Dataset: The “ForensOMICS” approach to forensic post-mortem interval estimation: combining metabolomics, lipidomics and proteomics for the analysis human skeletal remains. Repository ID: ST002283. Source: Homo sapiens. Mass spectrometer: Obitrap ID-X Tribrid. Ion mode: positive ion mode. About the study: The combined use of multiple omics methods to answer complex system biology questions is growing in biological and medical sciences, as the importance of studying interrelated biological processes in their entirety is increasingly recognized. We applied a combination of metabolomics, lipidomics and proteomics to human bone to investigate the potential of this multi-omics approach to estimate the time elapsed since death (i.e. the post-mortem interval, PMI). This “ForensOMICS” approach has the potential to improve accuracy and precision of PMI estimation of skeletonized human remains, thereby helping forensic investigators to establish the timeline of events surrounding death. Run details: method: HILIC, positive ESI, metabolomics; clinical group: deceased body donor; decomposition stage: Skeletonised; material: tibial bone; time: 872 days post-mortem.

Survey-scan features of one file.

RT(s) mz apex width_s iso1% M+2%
160 437.3361 1.6e5 2 - -
160 164.1428 1.4e5 3 - -
160 480.3307 1.4e5 4 - -
160 414.7607 1.3e5 4 - -
160 498.3781 8.6e4 4 - -
161 339.2634 4.6e5 6 11 -
161 370.2947 2.1e5 11 - -
161 250.1430 1.6e5 7 - -
162 286.2731 4.1e5 3 - -
162 281.2215 2.9e5 3 - -
162 238.1430 2.7e5 8 - -
162 311.1680 1.1e5 2 - -
162 295.1562 1.1e5 2 - -
162 132.1014 1.0e5 4 - -
162 258.2055 9.0e4 3 - -
162 455.2894 8.7e4 3 - -
162 229.1539 8.5e4 3 - -
162 280.2345 7.5e4 5 - -
162 363.2993 6.1e4 3 - -
162 511.8275 4.3e5 5 - -
162 451.2792 3.9e5 5 30 -
162 412.3050 3.5e5 11 24 -
162 604.3519 2.8e5 3 - -
162 648.3779 2.5e5 3 40 -
162 560.3257 2.4e5 3 - -
162 736.4298 2.4e5 4 30 -
162 360.2195 2.3e5 6 - -
162 692.4041 2.1e5 4 - -
162 516.2997 1.8e5 4 - -
162 197.1276 1.7e5 5 - -
162 236.1637 1.5e5 3 - -
162 960.5919 1.4e5 5 - -
162 225.1225 1.3e5 3 - -
162 265.1983 1.2e5 4 - -
162 286.2367 1.0e5 3 - -
163 506.3458 6.7e4 8 - -
163 192.0624 6.6e4 2 - -
163 279.2309 3.6e5 5 - -
164 435.2844 3.4e5 6 28 -
164 182.1897 2.9e5 3 - -
164 425.3367 2.8e5 5 - -
164 374.2434 2.4e5 3 - -
164 276.1948 2.3e5 4 - -
164 470.3465 1.9e5 7 - -
164 241.1539 1.9e5 4 - -
164 180.1013 1.9e5 3 - -
164 400.3050 1.7e5 11 - -
164 288.1948 1.5e5 3 - -
164 592.7522 1.5e5 5 - -
164 533.7163 1.4e5 5 - -
164 490.3159 1.4e5 7 - -
164 305.2216 1.2e5 3 - -
164 170.0806 9.7e4 3 - -
164 421.2587 9.5e4 2 - -
164 458.3464 7.4e4 5 - -
164 375.2638 6.7e4 6 - -
164 357.2375 6.7e4 3 - -
164 279.1581 6.5e4 9 - -
164 308.1847 6.2e4 3 - -
164 187.1257 5.9e4 12 - -
165 356.2788 4.2e5 8 - -
165 520.3617 1.7e5 4 - -
165 399.2465 8.9e4 5 - -
165 267.2058 3.4e5 4 - -
165 426.3207 2.9e5 6 - -
165 330.1650 1.9e5 4 - -
165 668.4801 1.8e5 6 - -
165 344.2788 1.7e5 6 - -
165 303.2050 1.5e5 6 - -
165 292.1898 1.3e5 4 - -
165 423.2854 1.3e5 4 - -
165 496.3038 1.2e5 3 - -
165 443.2716 1.2e5 2 - -
165 465.2850 8.4e4 2 - -
165 108.0803 7.4e4 5 - -
165 358.2946 6.8e4 5 - -
165 269.2215 6.8e4 3 - -
165 788.6069 6.8e4 5 - -
165 817.6414 6.1e4 4 - -
165 880.6123 5.6e4 4 - -
165 901.6219 5.3e4 3 - -
166 364.2475 3.0e5 6 32 -
166 123.0548 2.6e5 3 - -
166 419.2898 1.0e5 3 - -
166 390.2632 1.0e5 4 - -
166 427.3156 8.4e4 7 - -
166 158.1171 8.0e4 3 - -
166 905.6932 7.4e4 6 - -
166 291.1792 7.2e4 10 - -
166 680.4774 7.0e4 21 - -
166 444.3311 6.8e4 6 - -
166 170.9693 5.8e4 3 - -
166 514.3905 5.2e4 4 - -
166 366.2271 5.1e5 4 19 -
166 497.3575 4.0e5 5 43 -
166 224.1274 1.9e5 5 - -
166 227.1383 1.7e5 7 - -
166 150.1272 1.3e5 5 - -
166 255.1582 1.1e5 10 - -
166 357.2823 1.1e5 6 - -
166 482.3464 1.1e5 12 - -
166 273.1686 9.7e4 6 - -
166 356.2425 8.7e4 3 - -
166 209.0915 8.7e4 3 - -
166 209.2006 7.8e4 2 - -
166 349.2477 7.5e4 4 - -
166 622.4394 7.2e4 3 - -
166 512.4143 5.6e4 3 - -
167 413.3005 1.3e5 5 - -
167 120.0804 1.2e5 3 - -
167 964.7114 7.4e4 5 - -
167 220.0961 7.0e4 3 - -
167 771.0495 6.6e4 5 - -
167 228.1587 5.9e4 4 - -
167 149.0956 5.0e4 4 - -
167 793.0623 5.0e4 5 - -
167 196.0962 1.8e5 5 - -
168 129.1018 4.8e5 4 - -
168 427.3885 1.8e5 3 - -
168 259.1644 1.3e5 6 - -
168 411.3210 1.1e5 9 - -
168 347.2321 8.3e4 7 - -
168 353.3521 7.6e4 3 - -
168 199.1071 7.2e4 6 - -
168 456.3312 7.1e4 14 - -
168 476.3216 3.8e4 3 - -
169 464.2985 5.2e5 7 71 -
169 500.3570 5.0e5 10 - -
169 478.3151 3.3e5 5 - -
169 227.1747 2.4e5 4 - -
169 449.6233 1.6e5 2 - -
169 170.0806 1.2e5 3 - -
169 353.2792 1.0e5 4 - -
169 290.2065 5.7e4 4 - -
169 471.3485 4.9e4 7 - -
170 424.3621 4.4e4 6 - -
170 266.1742 4.7e5 5 17 -
170 250.1793 4.7e5 6 23 -
170 291.2057 4.5e5 3 16 -
170 173.1278 3.6e5 3 - -
170 206.1380 2.6e5 5 - -
170 376.2478 2.1e5 4 - -
170 267.1307 1.9e5 5 - -
170 688.9345 1.7e5 6 - -
170 337.2475 1.3e5 5 - -
170 487.9738 1.3e5 3 53 -
170 467.3469 1.3e5 5 - -
170 607.7619 1.2e5 3 - -
170 371.2536 9.4e4 6 - -
170 131.1174 9.3e4 2 - -
170 473.2986 9.1e4 9 - -
170 458.6239 8.6e4 3 - -
170 442.3157 8.5e4 17 - -
170 270.2419 8.3e4 5 - -
170 379.2952 7.5e4 4 - -
170 382.2784 7.4e4 11 - -
170 279.2058 7.0e4 8 - -
170 475.3154 6.4e4 7 - -
170 237.1147 5.9e4 3 - -
170 341.2426 5.7e4 3 - -
170 465.3018 5.7e4 6 - -
170 321.2161 4.8e4 6 - -
170 269.2101 4.7e4 2 - -
170 197.0914 4.7e4 3 - -
170 437.2352 4.7e4 5 - -
170 877.6626 4.2e4 5 - -
171 417.2953 3.4e5 4 - -
171 325.2475 3.3e5 5 - -
171 327.2631 2.8e5 4 33 -
171 410.1703 2.3e5 3 - -
171 138.0545 1.3e5 5 - -
171 167.1061 1.3e5 9 - -
171 311.1455 1.3e5 5 - -
171 152.1065 1.3e5 3 - -
171 276.1795 1.1e5 8 - -
171 469.3603 9.9e4 9 - -
171 159.1123 9.3e4 2 - -
171 993.7457 8.7e4 9 - -
171 524.4502 8.7e4 8 - -
171 441.2331 8.4e4 3 - -
171 368.2426 8.4e4 8 - -
171 258.2419 7.7e4 3 - -
171 298.1850 7.4e4 9 - -
171 378.2300 7.1e4 3 - -
171 462.3048 7.0e4 3 - -
171 210.1230 7.0e4 5 - -
171 147.0469 6.9e4 3 - -
171 180.1013 6.5e4 2 - -
171 215.1382 6.4e4 5 - -
171 663.4518 5.6e4 20 - -
171 243.1331 5.5e4 5 - -
171 422.2887 4.9e4 5 - -
172 381.2743 2.1e5 14 - -
172 494.6520 1.6e5 5 - -
172 228.1334 1.4e5 6 - -
172 442.3521 1.0e5 4 - -
172 483.3424 9.8e4 9 - -
172 553.7234 9.3e4 15 - -
172 621.7683 9.2e4 5 - -
172 479.9767 9.2e4 7 - -
